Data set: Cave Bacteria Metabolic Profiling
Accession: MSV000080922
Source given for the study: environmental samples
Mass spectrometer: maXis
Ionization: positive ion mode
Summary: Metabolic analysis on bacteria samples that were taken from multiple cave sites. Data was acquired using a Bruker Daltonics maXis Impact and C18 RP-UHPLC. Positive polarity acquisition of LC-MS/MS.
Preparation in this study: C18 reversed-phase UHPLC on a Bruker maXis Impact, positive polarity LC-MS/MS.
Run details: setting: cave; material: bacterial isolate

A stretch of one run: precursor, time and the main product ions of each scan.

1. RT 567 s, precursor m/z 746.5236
117.0914=78
175.1334=48
233.1735=57
313.1981=59
331.2029=51
389.2484=100
447.2910=45
505.3327=62
506.3346=40
563.3730=81
564.3757=41
621.4123=60
679.4614=59
737.4938=47

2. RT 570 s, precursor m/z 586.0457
120.0831=6
168.0079=6
206.2000=6
287.9561=7
371.9672=6
380.2910=6
393.9714=6
413.9738=7
455.9884=9
475.9893=17
496.0079=8
558.0146=100
559.0186=18
586.0454=40

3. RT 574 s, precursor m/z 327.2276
81.0665=12
93.0709=10
95.0837=15
101.1013=14
113.0617=11
119.0876=10
135.1183=10
143.0860=11
237.1034=11
256.2633=12
285.2789=13
325.1787=14
325.3303=16
327.2251=100

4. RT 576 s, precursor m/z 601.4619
115.1148=3
203.1119=2
226.0811=2
240.1771=2
295.1719=2
317.2097=3
321.2396=2
339.2715=2
359.0931=2
557.2166=2
558.0181=4
595.7595=2
599.4086=2
601.4609=100

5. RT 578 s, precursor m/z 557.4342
133.0880=1
136.0556=1
166.0991=1
183.8385=1
223.0666=1
235.1424=1
240.1616=1
252.1553=1
261.0673=1
317.1707=1
411.2641=1
416.2779=1
541.6965=1
557.4356=100

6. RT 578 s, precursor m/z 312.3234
88.0752=8
95.0826=8
97.1023=10
107.0853=10
158.1549=7
163.1584=8
166.1529=8
170.1662=8
173.1297=7
209.1400=9
256.2645=8
271.1643=13
310.3098=8
312.3218=100

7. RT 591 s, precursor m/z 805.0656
108.0832=57
115.0744=53
117.0896=100
157.1219=40
389.2502=42
447.2921=85
448.2986=45
505.3332=95
563.3811=84
621.4160=49
679.4501=61
680.4559=46
737.4990=40
738.4999=66

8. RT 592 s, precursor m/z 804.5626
99.0838=43
117.0905=72
175.1320=100
186.1236=38
233.1720=52
313.1978=65
331.2059=51
389.2512=56
447.2888=76
505.3298=64
506.3376=51
563.3723=67
621.4160=48
679.4569=62

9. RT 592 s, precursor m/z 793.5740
87.0404=33
99.0814=22
108.0850=57
115.0767=26
116.0787=18
117.0905=100
118.0954=18
137.1071=20
157.1225=24
175.1314=60
233.1712=24
362.1531=18
367.2674=21
425.3105=26

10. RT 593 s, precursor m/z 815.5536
115.0757=8
117.0892=13
158.1250=7
175.1300=13
186.1248=9
447.2861=13
505.3317=7
563.3670=24
621.4209=12
679.4385=11
737.4883=12
737.5229=7
795.5378=9
815.5577=100

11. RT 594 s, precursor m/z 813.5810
117.0894=100
175.1334=35
186.1247=73
206.1401=34
233.1737=45
273.1857=35
362.1543=53
389.2482=38
447.2915=32
505.3304=52
563.3785=35
621.4113=71
679.4543=45
795.5201=32

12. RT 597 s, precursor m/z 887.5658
113.0617=1
117.0959=1
127.0428=1
369.2610=3
370.2683=2
371.2652=2
387.2687=1
388.2738=4
389.2742=1
583.3987=1
736.0688=1
796.6135=1
823.2360=1
887.5651=100

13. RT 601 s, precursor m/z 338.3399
86.0998=16
91.0550=14
93.0709=14
97.0998=23
100.0771=16
114.0895=28
124.1201=16
143.0813=14
149.1320=21
158.1525=14
219.2123=14
221.1483=14
284.2903=20
338.3405=100

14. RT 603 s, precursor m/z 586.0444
156.0572=10
257.1415=9
261.2151=9
275.9677=10
349.9623=12
385.2410=9
393.9720=21
413.9712=19
455.9813=11
457.0052=9
475.9929=20
558.0144=100
558.0875=16
586.0403=35

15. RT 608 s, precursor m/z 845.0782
117.0875=5
157.1205=6
175.1308=7
186.1257=5
215.1411=4
273.1832=5
313.1917=5
389.2504=11
390.2506=6
447.2874=8
563.3779=8
621.4144=5
843.5757=5
845.0800=100

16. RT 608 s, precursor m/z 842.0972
117.0908=49
157.0992=49
157.1244=35
175.1301=78
190.9012=33
389.2513=60
390.2556=45
447.2881=100
505.3323=66
506.3241=34
563.3799=48
621.4118=49
679.4535=47
795.5359=33

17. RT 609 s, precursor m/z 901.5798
131.0710=14
185.9658=10
233.1301=11
307.1552=10
319.2168=9
365.2290=9
370.2770=10
388.2792=9
388.8434=9
404.0325=9
475.2347=9
576.7735=10
896.5152=9
901.5778=100

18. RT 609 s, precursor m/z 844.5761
117.0869=9
175.1307=5
186.1241=6
215.1425=8
233.1769=5
390.2529=4
447.2899=9
505.3296=5
563.3656=10
621.4074=6
679.4614=6
737.5037=7
796.5407=5
844.5768=100

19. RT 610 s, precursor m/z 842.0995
115.0738=54
117.0899=100
157.1037=50
175.1324=47
186.1225=54
233.1727=83
273.1848=50
331.2082=52
389.2511=78
487.3263=45
505.3268=54
621.4183=88
622.4182=45
679.4596=54

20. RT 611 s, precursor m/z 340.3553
88.0778=7
97.0671=6
97.0996=5
102.0923=12
116.1059=11
118.1091=5
121.1012=5
139.1123=5
152.1168=5
175.1417=10
228.2323=7
256.2561=7
338.3378=12
340.3553=100

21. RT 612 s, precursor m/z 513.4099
80.9716=8
133.0835=9
174.8866=8
193.1162=12
283.2096=9
283.2634=11
291.1458=8
300.2066=8
301.1372=8
304.2357=7
323.1567=7
466.1784=7
466.5089=8
513.4080=100

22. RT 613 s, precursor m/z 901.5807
127.0394=2
209.0643=1
273.1911=2
276.2584=1
299.2740=1
332.2929=2
369.2631=3
370.2615=2
387.2768=3
388.2751=4
737.4991=2
816.5528=2
819.7936=2
901.5808=100

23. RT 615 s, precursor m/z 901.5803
110.0324=1
124.1156=1
145.0457=2
207.2108=2
314.2764=1
353.2636=1
369.2669=1
370.2617=2
387.2708=3
388.2738=3
389.2768=2
570.2139=1
899.4073=1
901.5830=100

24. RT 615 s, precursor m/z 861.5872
81.0700=9
85.0286=9
107.0483=10
109.0269=18
127.0387=29
183.0624=25
299.2540=17
311.2552=23
313.2706=92
314.2736=19
341.2635=11
369.2609=100
370.2647=23
421.2894=12

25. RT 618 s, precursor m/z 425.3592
109.0755=16
121.1070=13
141.9897=13
142.0608=14
161.1409=18
215.1349=13
245.1035=13
263.1336=15
288.7294=18
292.7899=16
361.3383=13
409.3964=13
423.2791=19
425.3609=100

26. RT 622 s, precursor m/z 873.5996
157.1014=8
175.1298=8
186.1231=9
273.1826=6
327.2861=12
369.2651=7
389.2476=8
447.2939=9
505.3332=8
564.3799=6
621.4136=9
679.4531=7
737.5010=7
873.5974=100

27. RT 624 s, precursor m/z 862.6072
115.0738=40
117.0925=79
157.1224=40
175.1336=78
186.1209=36
233.1759=58
313.1960=38
389.2499=76
447.2890=68
505.3352=62
563.3721=86
621.4130=100
680.4598=40
737.5020=50

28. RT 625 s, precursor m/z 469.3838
154.0821=7
158.0777=6
161.1237=6
172.1115=6
181.1027=8
189.0187=8
286.1548=8
327.2396=6
374.3648=6
380.2761=6
449.2289=8
467.3421=8
467.5212=7
469.3828=100

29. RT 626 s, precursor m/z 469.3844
93.0747=13
109.0983=11
114.0935=8
130.1646=14
152.0287=9
169.0041=8
225.1171=8
240.1157=8
256.9441=8
301.1374=9
307.1448=8
466.5231=10
467.5300=12
469.3833=100

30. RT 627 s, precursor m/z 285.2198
102.0911=22
109.1013=30
119.0859=25
123.1142=25
143.0892=22
145.1028=23
147.1117=32
173.1340=22
185.1343=26
212.8799=37
213.1694=29
215.8922=36
283.2110=22
285.2216=100
